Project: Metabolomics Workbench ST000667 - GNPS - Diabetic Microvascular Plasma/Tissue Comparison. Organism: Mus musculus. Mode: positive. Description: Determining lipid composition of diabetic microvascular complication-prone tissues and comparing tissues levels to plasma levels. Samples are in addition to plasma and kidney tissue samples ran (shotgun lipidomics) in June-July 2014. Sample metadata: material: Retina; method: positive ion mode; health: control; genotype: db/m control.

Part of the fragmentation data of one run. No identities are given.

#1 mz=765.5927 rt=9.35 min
| m/z | rel. int. |
|---|---|
| 680.613 | 100 |
| 765.591 | 44 |
| 703.600 | 23 |
| 580.537 | 14 |
| 683.624 | 13 |
| 624.515 | 6 |
| 702.584 | 6 |
| 703.626 | 5 |
| 682.631 | 4 |
| 344.260 | 4 |

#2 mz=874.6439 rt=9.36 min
| m/z | rel. int. |
|---|---|
| 680.617 | 100 |
| 874.643 | 86 |
| 217.018 | 51 |
| 545.499 | 3 |

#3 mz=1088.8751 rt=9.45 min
| m/z | rel. int. |
|---|---|
| 1030.811 | 100 |
| 1088.863 | 28 |
| 184.073 | 3 |

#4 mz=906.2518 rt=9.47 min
| m/z | rel. int. |
|---|---|
| 906.256 | 100 |
| 429.087 | 16 |
| 355.071 | 12 |
| 341.018 | 4 |
| 281.051 | 3 |
| 221.085 | 3 |
| 503.109 | 2 |
| 415.040 | 2 |
| 889.262 | 2 |
| 359.030 | 2 |

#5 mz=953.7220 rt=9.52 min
| m/z | rel. int. |
|---|---|
| 953.733 | 100 |
| 859.550 | 29 |
| 864.539 | 15 |
| 640.300 | 14 |
| 895.568 | 12 |
| 857.537 | 12 |
| 906.657 | 8 |
| 59.063 | 8 |
| 817.613 | 7 |
| 759.643 | 7 |

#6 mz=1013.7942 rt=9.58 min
| m/z | rel. int. |
|---|---|
| 1013.790 | 100 |
| 819.610 | 66 |
| 818.611 | 14 |
| 817.611 | 7 |
| 59.064 | 2 |

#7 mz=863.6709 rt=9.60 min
| m/z | rel. int. |
|---|---|
| 863.661 | 100 |
| 69.046 | 13 |
| 744.616 | 6 |
| 846.732 | 4 |
| 678.542 | 4 |
| 669.634 | 3 |
| 803.485 | 2 |
| 59.064 | 2 |
| 656.570 | 2 |
| 195.039 | 1 |

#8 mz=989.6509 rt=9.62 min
| m/z | rel. int. |
|---|---|
| 195.036 | 100 |
| 989.661 | 48 |
| 795.668 | 14 |
| 926.557 | 13 |
| 908.516 | 9 |
| 907.708 | 8 |
| 116.971 | 7 |
| 929.553 | 6 |
| 927.673 | 6 |
| 954.585 | 5 |

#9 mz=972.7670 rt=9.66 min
| m/z | rel. int. |
|---|---|
| 972.764 | 100 |
| 847.529 | 9 |
| 865.535 | 9 |
| 467.373 | 5 |
| 907.631 | 5 |
| 439.380 | 4 |
| 937.647 | 4 |
| 937.691 | 4 |
| 793.569 | 3 |
| 889.599 | 3 |

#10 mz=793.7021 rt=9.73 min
| m/z | rel. int. |
|---|---|
| 793.694 | 100 |
| 652.548 | 24 |
| 59.063 | 13 |
| 735.555 | 9 |
| 652.518 | 9 |
| 733.357 | 4 |
| 522.468 | 4 |
| 735.575 | 3 |
| 184.069 | 3 |
| 195.033 | 2 |

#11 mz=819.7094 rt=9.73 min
| m/z | rel. int. |
|---|---|
| 819.716 | 100 |
| 761.572 | 27 |
| 59.064 | 8 |
| 515.716 | 7 |
| 514.702 | 4 |
| 514.679 | 3 |
| 184.070 | 3 |
| 59.077 | 2 |
| 759.397 | 2 |
| 634.602 | 2 |

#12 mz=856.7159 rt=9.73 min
| m/z | rel. int. |
|---|---|
| 856.714 | 100 |
| 537.485 | 21 |
| 551.495 | 7 |
| 761.527 | 6 |
| 604.516 | 5 |
| 791.531 | 5 |
| 797.484 | 5 |
| 509.445 | 4 |
| 791.564 | 4 |
| 673.522 | 4 |

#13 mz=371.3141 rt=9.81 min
| m/z | rel. int. |
|---|---|
| 195.036 | 100 |
| 116.968 | 45 |
| 329.009 | 26 |
| 59.063 | 26 |
| 310.997 | 19 |
| 268.948 | 12 |
| 353.043 | 7 |
| 184.854 | 6 |
| 293.001 | 6 |
| 134.977 | 5 |

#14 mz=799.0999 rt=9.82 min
| m/z | rel. int. |
|---|---|
| 411.046 | 100 |
| 217.017 | 53 |
| 605.072 | 34 |
| 799.098 | 18 |
| 587.062 | 4 |

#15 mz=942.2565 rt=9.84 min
| m/z | rel. int. |
|---|---|
| 942.257 | 100 |
| 777.806 | 12 |
| 883.819 | 10 |
| 881.584 | 9 |
| 783.777 | 8 |
| 883.860 | 6 |
| 882.258 | 6 |
| 59.063 | 6 |
| 569.845 | 5 |
| 939.245 | 4 |

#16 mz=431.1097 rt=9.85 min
| m/z | rel. int. |
|---|---|
| 237.083 | 100 |
| 195.035 | 72 |
| 116.968 | 20 |
| 431.111 | 12 |
| 134.979 | 6 |

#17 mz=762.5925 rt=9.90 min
| m/z | rel. int. |
|---|---|
| 762.590 | 100 |
| 680.628 | 64 |
| 184.071 | 10 |
| 510.305 | 3 |
| 658.178 | 3 |
| 752.321 | 2 |

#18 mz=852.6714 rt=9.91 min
| m/z | rel. int. |
|---|---|
| 195.035 | 100 |
| 801.642 | 60 |
| 817.680 | 54 |
| 817.646 | 51 |
| 835.678 | 48 |
| 663.640 | 24 |
| 579.547 | 23 |
| 801.597 | 20 |
| 116.970 | 13 |
| 579.513 | 11 |

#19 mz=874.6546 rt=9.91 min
| m/z | rel. int. |
|---|---|
| 680.622 | 100 |
| 680.648 | 27 |
| 689.631 | 10 |
| 217.020 | 10 |
| 689.677 | 6 |
| 680.575 | 6 |
| 545.500 | 5 |

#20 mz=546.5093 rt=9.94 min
| m/z | rel. int. |
|---|---|
| 546.508 | 100 |
| 123.117 | 7 |
| 509.966 | 2 |
| 544.749 | 1 |
| 529.371 | 1 |
| 474.920 | 1 |

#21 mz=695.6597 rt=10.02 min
| m/z | rel. int. |
|---|---|
| 580.535 | 100 |
| 695.656 | 44 |
| 59.063 | 8 |
| 579.525 | 8 |

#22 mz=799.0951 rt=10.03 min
| m/z | rel. int. |
|---|---|
| 411.044 | 100 |
| 217.017 | 47 |
| 605.076 | 34 |
| 799.102 | 27 |
| 725.712 | 7 |

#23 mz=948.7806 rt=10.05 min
| m/z | rel. int. |
|---|---|
| 948.791 | 100 |
| 493.389 | 17 |
| 603.531 | 17 |
| 888.582 | 15 |
| 792.665 | 13 |
| 679.569 | 10 |
| 803.700 | 7 |
| 602.518 | 6 |
| 899.513 | 6 |
| 603.549 | 4 |

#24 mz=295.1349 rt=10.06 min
| m/z | rel. int. |
|---|---|
| 237.083 | 100 |
| 195.035 | 87 |
| 116.968 | 53 |
| 134.979 | 7 |
| 295.136 | 4 |

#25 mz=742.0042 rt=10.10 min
| m/z | rel. int. |
|---|---|
| 742.006 | 100 |
| 577.846 | 19 |
| 659.924 | 8 |
| 577.882 | 4 |
| 706.692 | 4 |
| 706.669 | 3 |
| 659.896 | 2 |
| 576.838 | 2 |
| 668.630 | 2 |
| 668.602 | 2 |

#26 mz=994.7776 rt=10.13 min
| m/z | rel. int. |
|---|---|
| 994.773 | 100 |
| 800.679 | 44 |
| 649.511 | 21 |
| 800.748 | 8 |
| 217.017 | 6 |
| 799.676 | 5 |
| 651.518 | 4 |
| 800.796 | 4 |
| 649.551 | 4 |
| 695.518 | 3 |

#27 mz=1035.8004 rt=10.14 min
| m/z | rel. int. |
|---|---|
| 841.805 | 100 |
| 1035.812 | 98 |
| 950.717 | 32 |
| 975.647 | 14 |
| 799.795 | 14 |
| 559.518 | 8 |
| 975.693 | 8 |
| 195.035 | 7 |
| 953.712 | 5 |
| 1018.812 | 4 |

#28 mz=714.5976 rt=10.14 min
| m/z | rel. int. |
|---|---|
| 369.349 | 100 |
| 714.597 | 52 |
| 599.498 | 14 |
| 367.334 | 14 |
| 161.131 | 9 |
| 520.248 | 7 |
| 233.224 | 6 |
| 149.131 | 6 |
| 147.112 | 5 |
| 385.347 | 4 |

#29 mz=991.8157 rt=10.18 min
| m/z | rel. int. |
|---|---|
| 797.777 | 100 |
| 991.814 | 64 |

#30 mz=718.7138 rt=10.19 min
| m/z | rel. int. |
|---|---|
| 718.724 | 100 |
| 603.541 | 45 |
| 683.720 | 33 |
| 59.064 | 17 |
| 184.071 | 13 |
| 701.512 | 8 |
| 701.688 | 8 |
| 683.649 | 4 |
| 658.403 | 4 |

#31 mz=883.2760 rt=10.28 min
| m/z | rel. int. |
|---|---|
| 883.268 | 100 |
| 578.814 | 24 |
| 579.821 | 21 |
| 580.826 | 14 |
| 610.870 | 14 |
| 611.874 | 12 |
| 877.718 | 10 |
| 612.878 | 8 |
| 581.831 | 5 |
| 613.883 | 3 |

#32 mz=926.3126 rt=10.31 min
| m/z | rel. int. |
|---|---|
| 926.306 | 100 |
| 59.064 | 6 |
| 580.531 | 5 |
| 578.528 | 4 |
| 579.508 | 4 |
| 579.525 | 3 |
| 651.519 | 3 |
| 625.504 | 1 |
| 602.522 | 1 |
| 511.397 | 1 |

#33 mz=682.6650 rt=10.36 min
| m/z | rel. int. |
|---|---|
| 409.403 | 100 |
| 563.570 | 60 |
| 665.472 | 27 |
| 609.402 | 23 |
| 395.393 | 14 |
| 665.625 | 9 |
| 665.454 | 9 |
| 423.430 | 7 |
| 624.383 | 6 |
| 381.374 | 6 |

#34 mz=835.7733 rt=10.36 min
| m/z | rel. int. |
|---|---|
| 564.504 | 100 |
| 798.781 | 58 |
| 536.472 | 42 |
| 563.496 | 41 |
| 550.488 | 36 |
| 562.486 | 29 |
| 578.519 | 28 |
| 535.469 | 28 |
| 538.485 | 25 |
| 576.509 | 24 |

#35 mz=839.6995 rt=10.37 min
| m/z | rel. int. |
|---|---|
| 839.704 | 100 |
| 59.064 | 2 |
| 654.574 | 1 |
| 762.485 | 1 |
| 837.132 | 1 |
| 792.577 | 1 |
| 583.467 | 1 |
| 60.065 | 1 |

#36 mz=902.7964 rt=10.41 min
| m/z | rel. int. |
|---|---|
| 597.860 | 100 |
| 902.791 | 73 |
| 613.890 | 42 |
| 596.855 | 9 |
| 885.767 | 7 |
| 598.855 | 5 |
| 598.877 | 4 |
| 820.746 | 4 |
| 628.526 | 3 |
| 59.065 | 3 |

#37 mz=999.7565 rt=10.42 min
| m/z | rel. int. |
|---|---|
| 195.036 | 100 |
| 939.585 | 24 |
| 654.550 | 13 |
| 653.564 | 11 |
| 854.716 | 10 |
| 559.511 | 9 |
| 982.787 | 8 |
| 853.726 | 7 |
| 917.235 | 5 |
| 982.822 | 5 |

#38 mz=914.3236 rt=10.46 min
| m/z | rel. int. |
|---|---|
| 914.319 | 100 |
| 610.870 | 47 |
| 609.863 | 43 |
| 611.875 | 36 |
| 612.881 | 22 |
| 613.887 | 9 |
| 608.855 | 5 |

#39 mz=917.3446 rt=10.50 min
| m/z | rel. int. |
|---|---|
| 612.880 | 100 |
| 917.336 | 90 |
| 613.887 | 76 |
| 611.876 | 27 |
| 614.893 | 17 |
| 914.390 | 4 |
| 610.896 | 4 |

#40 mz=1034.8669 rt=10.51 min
| m/z | rel. int. |
|---|---|
| 747.550 | 100 |
| 1034.866 | 99 |
| 798.785 | 25 |
| 840.827 | 15 |
| 1017.825 | 9 |
| 477.257 | 4 |
| 1001.807 | 4 |
| 691.486 | 4 |

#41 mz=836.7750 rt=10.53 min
| m/z | rel. int. |
|---|---|
| 836.764 | 100 |
| 563.496 | 50 |
| 537.486 | 22 |
| 565.514 | 22 |
| 577.514 | 20 |
| 551.501 | 12 |
| 549.484 | 11 |
| 651.530 | 8 |
| 535.467 | 3 |
| 591.529 | 3 |

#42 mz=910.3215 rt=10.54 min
| m/z | rel. int. |
|---|---|
| 606.847 | 100 |
| 607.853 | 90 |
| 605.838 | 80 |
| 608.856 | 73 |
| 609.862 | 66 |
| 610.870 | 45 |
| 611.875 | 42 |
| 612.884 | 18 |
| 604.832 | 12 |
| 905.765 | 10 |

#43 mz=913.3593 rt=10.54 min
| m/z | rel. int. |
|---|---|
| 609.864 | 100 |
| 610.869 | 88 |
| 608.856 | 86 |
| 611.875 | 56 |
| 612.881 | 31 |
| 613.887 | 13 |
| 607.847 | 8 |

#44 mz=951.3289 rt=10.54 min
| m/z | rel. int. |
|---|---|
| 951.320 | 100 |
| 605.546 | 30 |
| 933.774 | 8 |
| 651.530 | 6 |
| 59.063 | 5 |
| 623.498 | 5 |
| 677.539 | 5 |
| 629.540 | 3 |
| 605.576 | 2 |
| 577.525 | 2 |

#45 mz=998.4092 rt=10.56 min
| m/z | rel. int. |
|---|---|
| 998.412 | 100 |
| 916.246 | 21 |
| 100.112 | 6 |
| 930.765 | 1 |
| 916.223 | 1 |
| 916.269 | 1 |

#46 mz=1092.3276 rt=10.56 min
| m/z | rel. int. |
|---|---|
| 1092.322 | 100 |
| 195.035 | 73 |
| 922.277 | 24 |
| 897.843 | 24 |
| 825.807 | 22 |
| 923.286 | 10 |
| 813.810 | 10 |
| 116.969 | 7 |
| 988.291 | 6 |
| 924.279 | 6 |

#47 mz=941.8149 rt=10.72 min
| m/z | rel. int. |
|---|---|
| 941.811 | 100 |
| 881.552 | 18 |
| 881.753 | 15 |
| 931.792 | 14 |
| 828.861 | 14 |
| 881.717 | 6 |
| 859.841 | 6 |
| 59.063 | 5 |
| 859.753 | 4 |
| 878.472 | 2 |

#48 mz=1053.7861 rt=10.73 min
| m/z | rel. int. |
|---|---|
| 1053.795 | 100 |
| 195.036 | 62 |
| 1002.800 | 14 |
| 1036.820 | 8 |
| 986.773 | 6 |
| 1018.811 | 5 |
| 993.521 | 5 |
| 971.784 | 3 |
| 889.540 | 3 |
| 797.759 | 3 |

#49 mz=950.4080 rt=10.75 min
| m/z | rel. int. |
|---|---|
| 950.404 | 100 |
| 645.945 | 53 |
| 613.888 | 27 |
| 644.939 | 4 |
| 646.950 | 4 |
| 614.895 | 2 |
| 612.882 | 2 |

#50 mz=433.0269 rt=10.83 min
| m/z | rel. int. |
|---|---|
| 239.000 | 100 |
| 433.024 | 47 |
| 269.000 | 38 |
| 217.022 | 34 |
| 186.997 | 25 |
| 104.992 | 14 |
| 314.963 | 10 |
| 221.005 | 10 |
| 221.027 | 4 |

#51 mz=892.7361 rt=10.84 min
| m/z | rel. int. |
|---|---|
| 857.711 | 100 |
| 892.744 | 72 |
| 827.658 | 68 |
| 845.671 | 60 |
| 875.711 | 34 |
| 575.383 | 28 |
| 323.099 | 14 |
| 591.368 | 14 |
| 834.586 | 11 |
| 815.627 | 8 |

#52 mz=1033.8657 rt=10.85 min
| m/z | rel. int. |
|---|---|
| 797.782 | 100 |
| 1033.857 | 33 |
| 839.832 | 22 |
| 237.083 | 8 |

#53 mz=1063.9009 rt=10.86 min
| m/z | rel. int. |
|---|---|
| 827.827 | 100 |
| 1063.901 | 37 |
| 869.865 | 19 |
| 853.835 | 7 |
| 237.084 | 7 |
| 826.820 | 5 |
| 797.775 | 4 |

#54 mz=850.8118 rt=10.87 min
| m/z | rel. int. |
|---|---|
| 850.802 | 100 |
| 797.781 | 90 |
| 577.513 | 46 |
| 724.704 | 44 |
| 815.688 | 26 |
| 833.680 | 26 |
| 551.501 | 21 |
| 817.626 | 15 |
| 817.660 | 12 |
| 815.636 | 11 |

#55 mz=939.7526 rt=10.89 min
| m/z | rel. int. |
|---|---|
| 857.757 | 100 |
| 871.774 | 6 |
| 826.811 | 4 |
| 857.578 | 3 |
| 857.847 | 3 |

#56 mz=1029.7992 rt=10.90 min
| m/z | rel. int. |
|---|---|
| 871.769 | 100 |
| 195.033 | 17 |
| 579.541 | 5 |
| 909.790 | 4 |
| 835.603 | 4 |

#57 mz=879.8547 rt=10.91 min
| m/z | rel. int. |
|---|---|
| 578.520 | 100 |
| 580.535 | 83 |
| 606.551 | 80 |
| 579.535 | 50 |
| 577.517 | 46 |
| 871.767 | 33 |
| 605.546 | 32 |
| 608.569 | 10 |
| 601.507 | 5 |
| 551.504 | 4 |

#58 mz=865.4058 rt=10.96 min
| m/z | rel. int. |
|---|---|
| 853.849 | 100 |
| 780.747 | 24 |
| 579.529 | 24 |
| 714.729 | 10 |
| 780.769 | 7 |

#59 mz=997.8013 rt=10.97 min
| m/z | rel. int. |
|---|---|
| 641.504 | 100 |
| 997.792 | 43 |
| 315.228 | 10 |
| 871.764 | 9 |
| 389.263 | 6 |

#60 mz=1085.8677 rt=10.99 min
| m/z | rel. int. |
|---|---|
| 237.083 | 100 |
| 1085.860 | 24 |
| 871.768 | 19 |
| 195.036 | 15 |
| 990.671 | 9 |
| 872.770 | 4 |

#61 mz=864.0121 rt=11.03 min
| m/z | rel. int. |
|---|---|
| 590.555 | 100 |
| 564.540 | 64 |
| 589.552 | 41 |
| 563.537 | 34 |
| 846.795 | 26 |
| 578.519 | 21 |
| 592.570 | 12 |
| 577.517 | 11 |
| 591.575 | 8 |
| 604.539 | 6 |

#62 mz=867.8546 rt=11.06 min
| m/z | rel. int. |
|---|---|
| 867.843 | 100 |
| 580.536 | 44 |
| 579.531 | 22 |
| 794.771 | 2 |

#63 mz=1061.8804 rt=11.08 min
| m/z | rel. int. |
|---|---|
| 825.813 | 100 |
| 1061.886 | 28 |
| 867.859 | 17 |
| 237.083 | 6 |

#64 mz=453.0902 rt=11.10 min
| m/z | rel. int. |
|---|---|
| 259.064 | 100 |
| 217.018 | 30 |
| 453.091 | 29 |
| 392.993 | 5 |
| 332.957 | 4 |

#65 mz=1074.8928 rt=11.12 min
| m/z | rel. int. |
|---|---|
| 1074.903 | 100 |
| 880.860 | 55 |
| 997.787 | 32 |
| 1027.835 | 29 |
| 879.862 | 5 |
| 775.552 | 5 |
| 773.544 | 4 |
| 1057.869 | 4 |
| 1039.863 | 4 |
| 1039.880 | 4 |

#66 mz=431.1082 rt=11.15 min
| m/z | rel. int. |
|---|---|
| 237.082 | 100 |
| 195.035 | 73 |
| 116.968 | 18 |
| 431.110 | 12 |
| 134.979 | 4 |

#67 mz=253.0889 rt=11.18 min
| m/z | rel. int. |
|---|---|
| 195.036 | 100 |
| 116.969 | 75 |
| 59.064 | 44 |
| 253.090 | 14 |
| 134.979 | 6 |
| 88.937 | 3 |
| 114.953 | 3 |

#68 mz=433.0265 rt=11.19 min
| m/z | rel. int. |
|---|---|
| 239.000 | 100 |
| 268.998 | 40 |
| 186.994 | 28 |
| 433.021 | 24 |
| 104.993 | 10 |
| 314.983 | 10 |
| 217.022 | 8 |
| 345.015 | 6 |
| 312.960 | 6 |
| 303.012 | 5 |

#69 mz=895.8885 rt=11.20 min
| m/z | rel. int. |
|---|---|
| 608.566 | 100 |
| 607.563 | 46 |
| 580.536 | 46 |
| 579.532 | 25 |
| 622.583 | 4 |
| 822.802 | 4 |

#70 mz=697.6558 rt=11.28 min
| m/z | rel. int. |
|---|---|
| 697.661 | 100 |
| 59.063 | 50 |
| 582.544 | 10 |
| 599.509 | 5 |
| 577.521 | 5 |
| 615.490 | 4 |
| 679.465 | 3 |
| 637.323 | 2 |
| 680.526 | 2 |
| 636.971 | 2 |

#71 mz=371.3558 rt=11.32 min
| m/z | rel. int. |
|---|---|
| 371.358 | 100 |
| 195.036 | 82 |
| 116.968 | 38 |
| 59.063 | 33 |
| 329.007 | 26 |
| 311.000 | 14 |
| 268.949 | 11 |
| 353.044 | 8 |
| 129.056 | 7 |
| 162.137 | 5 |

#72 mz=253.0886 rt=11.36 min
| m/z | rel. int. |
|---|---|
| 195.036 | 100 |
| 116.969 | 78 |
| 59.063 | 42 |
| 253.089 | 13 |
| 134.979 | 6 |
| 88.938 | 3 |
| 152.989 | 3 |

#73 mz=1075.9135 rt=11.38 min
| m/z | rel. int. |
|---|---|
| 881.871 | 100 |
| 1075.902 | 70 |
| 998.785 | 17 |
| 1028.837 | 17 |

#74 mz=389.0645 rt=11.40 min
| m/z | rel. int. |
|---|---|
| 195.035 | 100 |
| 116.967 | 33 |
| 371.053 | 19 |
| 389.065 | 8 |
| 134.977 | 4 |
| 152.988 | 3 |

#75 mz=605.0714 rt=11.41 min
| m/z | rel. int. |
|---|---|
| 217.017 | 100 |
| 411.043 | 99 |
| 605.072 | 14 |
| 561.026 | 9 |
| 207.102 | 4 |

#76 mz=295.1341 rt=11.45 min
| m/z | rel. int. |
|---|---|
| 237.083 | 100 |
| 195.036 | 90 |
| 116.969 | 52 |
| 134.979 | 7 |
| 295.137 | 4 |

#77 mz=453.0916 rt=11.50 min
| m/z | rel. int. |
|---|---|
| 259.064 | 100 |
| 217.018 | 32 |
| 453.092 | 32 |

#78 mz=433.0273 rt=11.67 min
| m/z | rel. int. |
|---|---|
| 239.000 | 100 |
| 433.024 | 43 |
| 268.998 | 31 |
| 186.994 | 22 |
| 217.018 | 11 |
| 104.993 | 7 |
| 239.086 | 6 |
| 303.011 | 5 |
| 238.086 | 4 |
| 195.037 | 4 |

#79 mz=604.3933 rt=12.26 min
| m/z | rel. int. |
|---|---|
| 263.163 | 100 |
| 207.102 | 59 |
| 177.128 | 47 |
| 475.233 | 40 |
| 531.296 | 27 |
| 587.347 | 9 |
| 219.136 | 9 |
| 228.980 | 8 |
| 439.977 | 8 |
| 559.972 | 8 |

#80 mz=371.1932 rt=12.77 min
| m/z | rel. int. |
|---|---|
| 195.036 | 100 |
| 116.968 | 45 |
| 329.007 | 31 |
| 59.063 | 25 |
| 310.998 | 20 |
| 268.949 | 11 |
| 353.041 | 6 |
| 134.978 | 6 |
| 129.055 | 4 |
| 184.855 | 3 |

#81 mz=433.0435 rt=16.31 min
| m/z | rel. int. |
|---|---|
| 238.999 | 100 |
| 268.998 | 20 |
| 186.996 | 15 |
| 217.019 | 10 |
| 345.054 | 6 |
| 104.993 | 6 |
| 303.013 | 5 |
| 239.087 | 5 |
| 221.006 | 4 |
| 263.054 | 4 |
